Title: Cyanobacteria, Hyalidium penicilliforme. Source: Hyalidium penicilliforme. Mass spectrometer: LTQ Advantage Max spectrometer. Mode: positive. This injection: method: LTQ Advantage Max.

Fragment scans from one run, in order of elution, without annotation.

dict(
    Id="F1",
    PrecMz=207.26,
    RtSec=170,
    mzs=[190.067,95.072,81.053,109.033,189.037,151.090,137.156,123.032,121.973,133.013],
    intensities=[100,30,26,13,13,10,8,6,6,3]
)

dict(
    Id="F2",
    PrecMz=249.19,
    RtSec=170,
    mzs=[188.949,231.130,203.030,225.864,177.176,175.054,193.064,220.276,147.029,206.843],
    intensities=[100,24,23,19,19,11,7,7,5,5]
)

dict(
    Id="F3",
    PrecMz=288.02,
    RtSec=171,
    mzs=[255.957,194.081,270.158,156.889,203.095,204.170,281.964,267.162,250.308,278.963],
    intensities=[100,66,64,54,52,50,50,49,46,46]
)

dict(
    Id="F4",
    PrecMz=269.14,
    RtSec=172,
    mzs=[251.046,254.728,241.088,237.159,238.297,245.764,209.242,260.724,228.746,233.220],
    intensities=[100,82,60,50,50,38,29,28,27,26]
)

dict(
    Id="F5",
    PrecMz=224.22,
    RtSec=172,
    mzs=[200.885,167.872,206.108,211.775,208.784,96.892,164.193,182.127,191.909,165.053],
    intensities=[100,48,32,22,19,16,15,14,14,14]
)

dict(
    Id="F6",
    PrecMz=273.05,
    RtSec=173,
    mzs=[255.185,249.905,196.877,245.044,249.140,212.927,260.925,192.133,241.121,256.223],
    intensities=[100,62,39,27,26,25,21,20,18,12]
)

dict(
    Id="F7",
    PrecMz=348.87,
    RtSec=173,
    mzs=[325.767,339.768,325.063,313.763,317.357,270.734,309.343,213.128,331.154,321.000],
    intensities=[100,36,23,16,15,13,12,12,10,9]
)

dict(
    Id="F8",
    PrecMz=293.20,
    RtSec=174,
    mzs=[275.251,284.184,247.246,261.229,237.116,239.216,233.016,262.246,243.021,252.054],
    intensities=[100,10,9,7,6,5,4,4,4,4]
)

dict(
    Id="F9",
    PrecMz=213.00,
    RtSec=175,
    mzs=[167.180,192.937,184.963,169.172,195.039,143.012,186.861,109.014,198.092,171.144],
    intensities=[100,82,76,56,56,47,41,41,38,38]
)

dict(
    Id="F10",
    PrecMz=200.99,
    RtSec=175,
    mzs=[182.979,172.958,157.091,159.047,145.141,159.946,188.832,176.874,113.973,154.903],
    intensities=[100,91,71,66,61,57,42,32,30,28]
)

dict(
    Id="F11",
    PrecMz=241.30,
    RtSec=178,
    mzs=[222.936,185.041,213.957,232.824,205.075,218.148,230.761,210.951,182.908,172.219],
    intensities=[100,45,34,31,22,21,20,17,16,16]
)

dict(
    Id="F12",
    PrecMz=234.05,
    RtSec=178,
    mzs=[104.994,219.220,216.195,218.228,188.146,177.987,210.931,200.062,209.825,172.069],
    intensities=[100,98,78,45,42,37,30,20,17,15]
)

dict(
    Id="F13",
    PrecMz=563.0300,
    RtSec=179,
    mzs=[539.596,526.666,365.156,406.846,545.360,555.888,544.270,556.752,472.728,503.486],
    intensities=[100,21,19,11,6,4,4,3,2,2]
)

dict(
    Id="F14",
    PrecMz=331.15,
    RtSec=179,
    mzs=[236.979,313.159,302.879,213.988,252.932,328.349,264.122,324.845,318.756,307.306],
    intensities=[100,85,33,32,29,25,23,18,17,16]
)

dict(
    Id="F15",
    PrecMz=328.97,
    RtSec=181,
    mzs=[311.382,253.010,319.794,323.062,215.111,250.911,317.715,310.740,297.128,228.909],
    intensities=[100,99,80,59,55,48,47,45,44,44]
)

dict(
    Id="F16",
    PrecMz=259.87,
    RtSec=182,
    mzs=[244.055,146.981,129.984,242.270,196.007,200.106,111.955,175.155,236.069,203.044],
    intensities=[100,44,35,34,32,27,27,26,25,25]
)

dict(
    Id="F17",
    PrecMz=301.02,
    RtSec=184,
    mzs=[158.101,283.222,206.982,288.294,255.054,124.916,277.913,295.219,257.188,292.711],
    intensities=[100,55,23,19,18,14,14,13,13,13]
)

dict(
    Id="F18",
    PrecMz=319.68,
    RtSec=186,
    mzs=[301.037,295.844,302.264,287.272,289.982,291.272,313.815,310.997,305.771,260.091],
    intensities=[100,81,54,53,34,27,24,22,21,19]
)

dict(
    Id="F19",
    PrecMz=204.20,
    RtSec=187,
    mzs=[175.925,186.029,168.140,192.952,158.117,115.968,192.154,194.874,198.823,145.069],
    intensities=[100,47,23,22,18,14,9,9,9,8]
)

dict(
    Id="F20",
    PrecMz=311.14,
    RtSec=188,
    mzs=[275.230,293.102,265.156,279.260,302.286,289.722,177.191,213.131,147.080,230.289],
    intensities=[100,57,51,44,34,31,20,13,12,11]
)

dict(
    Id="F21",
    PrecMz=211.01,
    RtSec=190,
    mzs=[155.029,193.001,183.181,141.154,94.974,165.151,137.078,175.104,194.206,81.000],
    intensities=[100,81,35,26,26,23,20,20,15,14]
)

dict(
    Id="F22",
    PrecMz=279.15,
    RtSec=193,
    mzs=[204.845,149.045,261.146,86.043,166.039,204.183,250.838,120.019,233.045,219.120],
    intensities=[100,26,19,13,11,8,6,6,6,5]
)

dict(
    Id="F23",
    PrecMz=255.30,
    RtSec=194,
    mzs=[237.005,227.273,219.198,209.109,223.025,231.734,201.243,191.064,213.161,211.161],
    intensities=[100,39,20,18,14,12,10,7,7,7]
)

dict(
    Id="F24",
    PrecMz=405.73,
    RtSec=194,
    mzs=[386.939,347.225,382.231,367.073,349.154,368.994,383.943,323.044,372.854,398.443],
    intensities=[100,43,30,21,20,19,19,18,17,14]
)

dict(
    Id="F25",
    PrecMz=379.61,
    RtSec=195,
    mzs=[347.194,361.157,320.114,343.099,275.042,351.939,245.087,304.823,323.708,364.404],
    intensities=[100,89,54,49,44,44,43,40,37,33]
)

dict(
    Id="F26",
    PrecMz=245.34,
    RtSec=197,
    mzs=[86.071,150.938,198.935,227.121,132.101,189.143,129.014,234.181,218.187,202.977],
    intensities=[100,20,12,11,9,5,3,3,3,3]
)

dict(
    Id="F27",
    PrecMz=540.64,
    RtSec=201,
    mzs=[522.286,523.012,427.122,512.622,419.668,521.093,399.977,424.805,511.561,496.078],
    intensities=[100,75,51,42,40,31,29,25,25,22]
)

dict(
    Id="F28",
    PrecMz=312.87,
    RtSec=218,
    mzs=[204.821,149.015,294.172,90.978,275.134,289.925,277.062,306.897,289.297,295.307],
    intensities=[100,54,26,18,14,10,10,10,9,8]
)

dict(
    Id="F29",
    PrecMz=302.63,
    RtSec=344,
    mzs=[285.094,209.057,267.058,284.040,244.213,170.938,270.998,256.115,270.280,239.201],
    intensities=[100,79,59,56,28,27,19,19,18,18]
)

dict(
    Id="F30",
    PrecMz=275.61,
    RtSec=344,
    mzs=[257.163,161.155,159.113,173.054,132.954,146.982,239.239,145.052,118.977,171.086],
    intensities=[100,74,74,61,53,48,45,44,39,26]
)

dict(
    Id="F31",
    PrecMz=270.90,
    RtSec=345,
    mzs=[147.008,229.002,175.150,201.251,253.062,132.875,243.101,83.120,158.088,224.983],
    intensities=[100,78,50,48,45,43,42,33,32,27]
)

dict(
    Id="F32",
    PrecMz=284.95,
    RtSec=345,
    mzs=[267.124,270.957,177.109,270.159,252.924,223.041,229.148,120.900,213.173,257.263],
    intensities=[100,81,51,35,24,14,10,9,7,6]
)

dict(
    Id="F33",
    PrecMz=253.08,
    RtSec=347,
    mzs=[235.224,225.250,217.266,195.197,109.049,149.031,169.096,123.109,81.087,127.044],
    intensities=[100,66,29,14,8,8,6,5,5,4]
)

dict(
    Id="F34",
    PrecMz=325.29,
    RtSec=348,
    mzs=[307.173,289.166,135.158,293.197,280.934,177.052,279.182,259.290,189.010,282.759],
    intensities=[100,42,28,27,21,15,15,14,13,12]
)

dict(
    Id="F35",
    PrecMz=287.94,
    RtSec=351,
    mzs=[203.151,189.139,177.193,211.830,231.207,112.096,268.724,215.007,178.124,201.179],
    intensities=[100,71,44,39,28,24,22,21,14,14]
)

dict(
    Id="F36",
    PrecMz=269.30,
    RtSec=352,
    mzs=[237.209,240.993,227.148,257.921,219.185,135.078,102.001,185.155,245.906,157.075],
    intensities=[100,77,62,47,42,41,29,29,29,27]
)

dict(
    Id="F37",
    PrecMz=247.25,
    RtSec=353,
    mzs=[203.206,229.113,176.990,163.014,211.083,187.153,151.000,232.054,218.763,231.209],
    intensities=[100,43,37,29,21,20,17,16,12,12]
)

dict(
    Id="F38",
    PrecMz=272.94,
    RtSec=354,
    mzs=[254.950,264.146,214.965,271.053,145.157,183.032,261.061,217.245,179.122,163.021],
    intensities=[100,32,30,27,27,25,19,13,11,11]
)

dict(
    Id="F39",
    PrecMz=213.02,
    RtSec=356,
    mzs=[195.140,185.237,171.087,94.916,157.201,177.089,96.953,153.183,167.037,117.100],
    intensities=[100,55,40,23,20,19,16,14,13,13]
)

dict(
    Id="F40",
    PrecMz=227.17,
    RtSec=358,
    mzs=[209.192,191.115,135.097,94.969,109.053,149.140,121.118,111.038,81.002,107.068],
    intensities=[100,81,36,27,24,21,17,16,12,10]
)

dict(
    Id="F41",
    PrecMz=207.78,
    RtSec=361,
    mzs=[94.964,80.938,109.052,123.083,190.024,137.093,152.108,189.007,133.084,124.095],
    intensities=[100,95,48,24,22,18,11,10,9,9]
)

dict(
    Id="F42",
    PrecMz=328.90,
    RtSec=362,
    mzs=[252.791,251.059,311.192,293.302,234.284,162.976,296.230,174.811,177.135,248.972],
    intensities=[100,54,29,25,20,19,16,15,13,12]
)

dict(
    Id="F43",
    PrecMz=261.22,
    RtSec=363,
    mzs=[243.109,147.134,85.034,112.918,225.222,215.050,160.972,203.080,187.084,149.088],
    intensities=[100,69,46,39,35,34,32,31,22,15]
)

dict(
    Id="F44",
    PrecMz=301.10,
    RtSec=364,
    mzs=[283.130,255.085,225.014,245.120,243.261,265.277,164.865,271.884,207.103,125.127],
    intensities=[100,66,56,46,45,41,30,28,28,24]
)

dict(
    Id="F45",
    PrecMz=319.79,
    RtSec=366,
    mzs=[301.302,302.306,276.868,298.338,273.328,297.051,257.188,207.037,291.264,188.880],
    intensities=[100,86,33,23,22,20,18,17,15,14]
)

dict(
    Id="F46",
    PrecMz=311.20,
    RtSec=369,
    mzs=[275.268,293.217,175.162,257.243,241.110,177.135,121.027,199.130,236.865,145.062],
    intensities=[100,30,27,23,22,15,11,11,9,8]
)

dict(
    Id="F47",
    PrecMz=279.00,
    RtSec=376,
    mzs=[119.971,149.021,261.016,233.082,166.133,247.115,219.133,86.091,123.105,255.758],
    intensities=[100,61,41,19,18,17,15,14,13,11]
)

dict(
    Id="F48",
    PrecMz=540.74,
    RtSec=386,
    mzs=[293.273,522.125,501.173,451.298,349.369,476.464,524.810,422.414,477.397,294.277],
    intensities=[100,99,41,37,35,31,28,27,26,24]
)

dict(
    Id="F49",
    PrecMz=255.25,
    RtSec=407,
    mzs=[237.120,227.142,219.160,130.137,209.017,191.234,173.059,199.146,135.000,164.120],
    intensities=[100,44,18,13,11,9,8,6,6,5]
)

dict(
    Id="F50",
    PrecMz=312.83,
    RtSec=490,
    mzs=[204.889,149.070,238.264,294.331,276.288,267.066,204.202,302.716,121.015,295.232],
    intensities=[100,60,18,17,14,12,12,12,11,11]
)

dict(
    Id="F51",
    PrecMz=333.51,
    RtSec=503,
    mzs=[315.258,196.907,241.124,152.942,273.303,259.070,316.186,193.054,226.219,249.312],
    intensities=[100,24,18,16,16,14,14,13,11,10]
)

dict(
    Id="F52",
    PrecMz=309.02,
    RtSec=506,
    mzs=[277.131,291.247,273.127,249.091,172.903,281.066,241.192,251.051,247.179,256.118],
    intensities=[100,35,21,21,20,16,12,11,10,9]
)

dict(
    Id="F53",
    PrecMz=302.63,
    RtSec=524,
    mzs=[285.195,267.044,266.326,244.211,208.986,270.940,221.231,253.076,288.276,256.169],
    intensities=[100,67,59,58,53,52,50,43,43,24]
)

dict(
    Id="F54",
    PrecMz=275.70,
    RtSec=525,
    mzs=[159.011,257.109,147.103,132.981,161.122,239.117,173.142,145.088,118.911,229.275],
    intensities=[100,70,49,44,44,43,43,42,28,22]
)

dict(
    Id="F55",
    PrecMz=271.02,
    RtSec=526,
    mzs=[253.197,201.041,158.131,239.102,161.112,231.151,243.048,173.110,120.974,83.039],
    intensities=[100,43,32,28,16,14,14,13,12,9]
)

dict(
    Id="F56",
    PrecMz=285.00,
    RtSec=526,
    mzs=[270.755,267.083,252.941,177.066,270.100,223.044,121.094,239.242,229.189,235.121],
    intensities=[100,96,48,41,34,17,13,12,12,11]
)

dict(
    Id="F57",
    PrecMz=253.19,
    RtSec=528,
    mzs=[225.206,235.163,217.250,109.085,94.929,161.199,147.172,110.942,133.015,207.114],
    intensities=[100,98,56,8,8,7,6,6,5,5]
)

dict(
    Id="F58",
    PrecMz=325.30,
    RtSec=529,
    mzs=[307.139,323.659,293.263,315.830,264.803,303.241,294.057,281.228,207.999,267.307],
    intensities=[100,31,23,18,15,15,12,10,9,9]
)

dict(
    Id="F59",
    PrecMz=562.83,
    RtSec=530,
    mzs=[545.520,441.378,416.772,490.037,518.728,544.383,503.254,466.323,260.119,426.320],
    intensities=[100,79,75,75,71,70,60,59,50,40]
)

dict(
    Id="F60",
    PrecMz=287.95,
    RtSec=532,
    mzs=[189.147,269.286,177.176,204.142,254.066,177.999,175.949,190.156,205.196,129.100],
    intensities=[100,78,56,52,43,35,35,33,31,30]
)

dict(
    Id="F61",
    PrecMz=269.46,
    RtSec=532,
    mzs=[251.124,246.848,223.097,208.921,236.831,197.164,255.224,205.159,206.259,155.101],
    intensities=[100,53,47,38,36,27,25,19,18,17]
)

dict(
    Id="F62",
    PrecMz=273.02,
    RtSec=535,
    mzs=[255.211,214.839,161.166,145.119,227.142,229.026,249.727,185.139,245.185,97.116],
    intensities=[100,16,11,10,10,10,8,7,7,6]
)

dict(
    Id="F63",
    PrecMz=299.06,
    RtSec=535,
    mzs=[281.249,253.165,263.021,268.798,267.163,245.311,162.967,199.182,278.966,204.880],
    intensities=[100,32,31,24,21,14,13,10,9,8]
)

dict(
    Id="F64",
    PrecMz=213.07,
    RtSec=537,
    mzs=[195.142,157.085,185.093,198.148,168.945,95.053,121.071,171.035,167.136,204.186],
    intensities=[100,95,61,20,19,18,15,15,13,13]
)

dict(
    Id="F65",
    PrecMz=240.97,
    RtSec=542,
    mzs=[223.157,213.258,199.024,204.955,177.196,108.897,154.992,74.924,130.014,137.980],
    intensities=[100,60,27,24,23,21,20,17,16,14]
)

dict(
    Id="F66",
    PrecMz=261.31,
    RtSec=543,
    mzs=[243.219,147.123,112.993,84.989,203.128,225.127,201.120,205.214,215.184,114.919],
    intensities=[100,67,34,33,27,25,20,20,18,15]
)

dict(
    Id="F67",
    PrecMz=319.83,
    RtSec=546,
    mzs=[301.125,302.215,244.072,311.080,283.290,298.227,270.133,233.008,291.205,261.107],
    intensities=[100,96,78,60,60,49,48,46,40,39]
)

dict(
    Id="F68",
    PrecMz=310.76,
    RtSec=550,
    mzs=[275.016,293.142,254.984,252.284,267.121,120.965,292.326,210.794,308.681,107.093],
    intensities=[100,79,48,45,42,38,33,32,26,24]
)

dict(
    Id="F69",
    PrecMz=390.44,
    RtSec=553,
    mzs=[354.964,380.887,373.383,362.082,358.272,375.162,381.684,303.333,284.919,385.367],
    intensities=[100,93,85,81,72,63,58,48,45,45]
)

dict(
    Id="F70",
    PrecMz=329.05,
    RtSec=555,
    mzs=[252.967,311.239,275.224,250.922,197.177,257.019,235.057,289.025,301.233,199.005],
    intensities=[100,65,28,18,16,15,15,15,14,13]
)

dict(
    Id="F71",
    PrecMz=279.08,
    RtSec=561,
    mzs=[204.901,261.057,148.989,269.883,247.112,120.053,136.096,144.086,189.106,189.996],
    intensities=[100,26,22,10,6,6,5,5,5,4]
)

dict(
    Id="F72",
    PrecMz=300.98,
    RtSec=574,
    mzs=[291.977,283.070,255.219,265.241,243.208,187.992,287.282,199.005,175.054,125.007],
    intensities=[100,92,48,38,35,24,21,19,18,17]
)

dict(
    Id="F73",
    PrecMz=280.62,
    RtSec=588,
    mzs=[136.985,263.195,262.242,249.211,193.199,164.894,238.835,207.221,278.159,243.875],
    intensities=[100,50,28,28,21,19,18,18,18,15]
)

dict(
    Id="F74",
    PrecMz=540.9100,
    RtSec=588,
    mzs=[461.186,522.198,523.335,509.142,505.256,486.482,532.139,425.434,441.109,421.495],
    intensities=[100,50,45,44,29,27,25,25,22,20]
)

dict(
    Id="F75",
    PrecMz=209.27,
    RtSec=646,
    mzs=[191.162,127.073,108.970,167.085,152.946,138.937,135.102,181.191,173.198,123.016],
    intensities=[100,68,31,26,21,16,11,10,10,9]
)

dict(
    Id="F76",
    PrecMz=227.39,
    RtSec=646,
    mzs=[209.101,191.195,199.206,182.011,135.126,95.057,149.071,86.045,109.081,96.904],
    intensities=[100,80,68,50,33,24,22,21,20,18]
)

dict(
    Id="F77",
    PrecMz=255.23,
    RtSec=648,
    mzs=[237.095,227.219,219.130,209.126,223.035,235.168,140.888,149.125,238.280,191.210],
    intensities=[100,70,25,13,12,6,6,5,5,5]
)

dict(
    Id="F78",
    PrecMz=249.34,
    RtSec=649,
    mzs=[231.244,222.068,208.098,213.178,189.156,217.004,186.845,122.999,205.149,207.212],
    intensities=[100,89,36,32,29,27,27,23,23,21]
)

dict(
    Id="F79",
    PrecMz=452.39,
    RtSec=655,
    mzs=[420.296,280.194,421.426,281.321],
    intensities=[100,33,18,2]
)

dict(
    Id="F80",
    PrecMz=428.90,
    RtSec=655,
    mzs=[411.214,393.347,410.151,356.392,312.253,412.936,293.307,334.943,391.081,315.341],
    intensities=[100,71,49,39,35,34,31,26,25,24]
)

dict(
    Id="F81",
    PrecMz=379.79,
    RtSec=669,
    mzs=[347.195,361.197,299.159,348.242,349.251,239.201,309.072,362.207,248.042,344.097],
    intensities=[100,47,33,18,13,13,12,12,12,8]
)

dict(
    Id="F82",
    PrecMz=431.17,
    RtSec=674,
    mzs=[158.923,395.352,349.239,412.889,327.899,421.844,385.150,386.942,358.841,404.161],
    intensities=[100,55,49,28,22,21,19,17,16,15]
)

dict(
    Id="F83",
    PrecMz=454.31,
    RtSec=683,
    mzs=[422.227,266.207,292.173,436.291,282.299,280.160,281.141,423.322,420.327,338.172],
    intensities=[100,23,17,16,8,7,7,4,3,3]
)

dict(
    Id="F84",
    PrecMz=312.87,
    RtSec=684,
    mzs=[295.092,148.953,243.076,294.182,90.978,176.909,280.209,227.134,267.068,276.276],
    intensities=[100,85,56,55,51,44,43,42,41,40]
)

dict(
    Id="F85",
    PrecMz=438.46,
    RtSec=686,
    mzs=[406.238,407.334,304.198,266.200,378.322,322.180,305.358,267.299,420.143],
    intensities=[100,21,18,17,6,6,4,3,2]
)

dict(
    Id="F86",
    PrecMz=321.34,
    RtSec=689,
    mzs=[166.036,168.964,135.038,199.936,151.054,290.176,141.083,109.062,107.068],
    intensities=[100,65,61,26,24,4,3,3,2]
)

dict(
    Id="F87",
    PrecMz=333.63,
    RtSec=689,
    mzs=[275.158,315.234,316.238,297.186,220.977,243.299,262.878,306.273,189.243,287.021],
    intensities=[100,87,85,72,70,34,34,32,32,31]
)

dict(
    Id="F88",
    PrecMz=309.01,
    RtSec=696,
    mzs=[277.336,291.096,221.153,273.320,259.248,303.841,299.870,167.088,270.750,131.102],
    intensities=[100,81,50,45,17,15,12,11,9,8]
)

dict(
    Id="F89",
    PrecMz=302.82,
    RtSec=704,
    mzs=[285.217,267.101,215.055,284.216,243.255,244.227,213.089,176.987,179.008,209.101],
    intensities=[100,51,35,31,24,23,21,20,20,17]
)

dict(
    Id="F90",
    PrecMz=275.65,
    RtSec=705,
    mzs=[257.186,159.168,161.116,239.080,147.153,173.194,133.079,119.067,145.048,131.070],
    intensities=[100,71,48,45,43,41,38,32,31,31]
)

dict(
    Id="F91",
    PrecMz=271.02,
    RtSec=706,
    mzs=[253.229,199.055,225.207,243.296,145.084,211.009,215.095,227.232,206.996,136.847],
    intensities=[100,43,42,41,37,29,23,22,22,19]
)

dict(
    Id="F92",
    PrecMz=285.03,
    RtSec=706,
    mzs=[270.930,267.097,270.326,235.276,177.046,253.141,222.938,241.805,201.252,226.968],
    intensities=[100,91,41,27,21,14,7,6,5,5]
)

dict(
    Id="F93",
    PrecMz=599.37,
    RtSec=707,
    mzs=[567.521,373.204,188.044],
    intensities=[100,30,13]
)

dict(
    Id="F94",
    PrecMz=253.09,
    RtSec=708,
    mzs=[235.165,225.159,139.102,109.088,175.142,206.054,197.219,169.113,135.030,149.117],
    intensities=[100,63,9,6,5,5,5,5,5,4]
)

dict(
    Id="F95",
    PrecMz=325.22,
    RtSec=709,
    mzs=[307.185,289.207,293.153,275.223,291.237,270.771,279.266,207.083,181.059,318.971],
    intensities=[100,45,30,16,14,13,12,10,8,8]
)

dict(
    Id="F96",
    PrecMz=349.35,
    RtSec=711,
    mzs=[331.161,279.189,249.178,233.047,317.247,251.082,193.145,332.225,207.142,318.283],
    intensities=[100,39,20,19,16,15,13,11,9,8]
)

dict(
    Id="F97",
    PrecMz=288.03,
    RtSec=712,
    mzs=[269.825,175.044,279.317,189.150,176.982,203.981,175.863,229.208,203.220,251.795],
    intensities=[100,95,82,70,56,54,42,41,39,33]
)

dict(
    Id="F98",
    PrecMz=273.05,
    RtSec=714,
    mzs=[255.202,237.200,227.159,171.217,199.147,173.132,195.187,159.035,145.123,185.217],
    intensities=[100,29,23,14,13,10,10,9,8,7]
)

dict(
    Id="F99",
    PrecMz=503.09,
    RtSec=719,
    mzs=[467.022,421.196,250.311,484.256,493.342,423.348,444.898,485.313,268.221,385.196],
    intensities=[100,74,70,69,65,59,58,55,44,39]
)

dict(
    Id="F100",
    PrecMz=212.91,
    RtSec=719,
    mzs=[185.197,194.936,143.177,115.968,119.095,152.957,94.966,184.219,155.843,147.141],
    intensities=[100,92,45,37,29,26,25,18,16,12]
)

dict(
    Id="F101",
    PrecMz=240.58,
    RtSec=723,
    mzs=[185.003,198.908,222.984,171.991,132.944,167.113,107.896,168.095,191.199,195.044],
    intensities=[100,99,84,63,61,59,55,44,39,36]
)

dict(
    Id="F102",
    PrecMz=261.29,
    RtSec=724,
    mzs=[243.231,147.004,113.009,187.178,215.148,84.988,201.028,225.078,161.077,219.171],
    intensities=[100,42,27,27,21,20,16,14,13,11]
)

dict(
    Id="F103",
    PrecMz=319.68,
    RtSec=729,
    mzs=[301.150,302.193,188.107,287.295,275.176,310.893,244.083,274.252,306.236,263.232],
    intensities=[100,24,19,17,17,15,13,12,8,8]
)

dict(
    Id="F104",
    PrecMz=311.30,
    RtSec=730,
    mzs=[275.194,293.131,279.183,295.963,266.126,294.058,240.854,251.240,177.095,241.726],
    intensities=[100,74,43,29,27,22,22,19,16,14]
)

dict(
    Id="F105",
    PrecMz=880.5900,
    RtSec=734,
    mzs=[751.008,752.109,596.128,848.258,862.197,708.111,604.393,749.453,786.254,769.871],
    intensities=[100,45,40,34,32,31,20,19,19,19]
)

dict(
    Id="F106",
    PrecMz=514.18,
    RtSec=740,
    mzs=[496.167,436.223,452.240,482.148,369.681,470.347,435.169,368.834,442.196,399.249],
    intensities=[100,28,22,13,12,9,6,4,4,3]
)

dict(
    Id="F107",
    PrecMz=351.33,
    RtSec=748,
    mzs=[333.159,315.231,233.164,293.193,251.170,193.063,209.148,334.306,275.224,297.191],
    intensities=[100,40,32,21,21,16,9,7,6,6]
)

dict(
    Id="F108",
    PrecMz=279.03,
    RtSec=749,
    mzs=[204.764,261.237,149.067,219.260,223.048,204.117,138.898,250.955,167.107,175.195],
    intensities=[100,34,24,17,7,7,5,5,5,5]
)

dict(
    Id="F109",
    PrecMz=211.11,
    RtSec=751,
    mzs=[154.976,193.150,81.045,169.011,95.005,175.183,183.145,178.916,122.963,137.036],
    intensities=[100,67,36,34,27,21,19,15,15,10]
)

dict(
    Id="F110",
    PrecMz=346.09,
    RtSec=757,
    mzs=[327.754,336.919,314.064,211.069,274.279,293.156,330.751,311.374,310.759,266.855],
    intensities=[100,67,50,49,49,42,36,35,35,32]
)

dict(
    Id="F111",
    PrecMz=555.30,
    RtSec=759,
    mzs=[537.272,511.305,527.277,470.253,509.204,410.240,348.078,442.117,483.254,374.153],
    intensities=[100,38,17,9,6,4,4,3,3,3]
)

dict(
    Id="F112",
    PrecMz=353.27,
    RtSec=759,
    mzs=[335.164,235.173,253.120,315.241,317.058,158.978,293.100,195.112,321.184,217.202],
    intensities=[100,24,22,10,10,9,9,7,6,4]
)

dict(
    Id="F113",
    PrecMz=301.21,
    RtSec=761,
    mzs=[283.161,243.023,255.126,273.767,164.817,213.065,259.227,257.241,245.133,251.011],
    intensities=[100,87,48,39,37,25,24,21,21,18]
)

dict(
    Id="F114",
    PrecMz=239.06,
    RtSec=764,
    mzs=[157.142,221.059,211.122,183.068,75.056,133.037,169.045,137.132,81.042,193.110],
    intensities=[100,43,32,11,10,9,6,6,5,4]
)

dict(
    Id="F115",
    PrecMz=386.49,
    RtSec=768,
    mzs=[361.372,188.114,205.122,370.209,156.172,376.925,226.994,370.896,189.103,349.138],
    intensities=[100,37,18,15,9,6,6,4,4,3]
)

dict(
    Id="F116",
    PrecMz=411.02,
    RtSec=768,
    mzs=[375.301,166.044,272.069,271.309,393.339,135.045,379.077,373.122,378.009,331.385],
    intensities=[100,68,50,44,43,29,17,10,9,8]
)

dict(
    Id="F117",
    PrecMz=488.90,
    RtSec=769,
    mzs=[352.989,470.030,373.203,471.262,374.957,392.021,472.200,450.997,407.315,456.263],
    intensities=[100,91,84,53,44,42,36,33,32,32]
)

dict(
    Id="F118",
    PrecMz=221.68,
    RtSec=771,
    mzs=[203.168,179.089,161.184,193.244,109.116,147.016,175.092,165.073,190.106,95.092],
    intensities=[100,49,38,35,35,34,30,22,17,15]
)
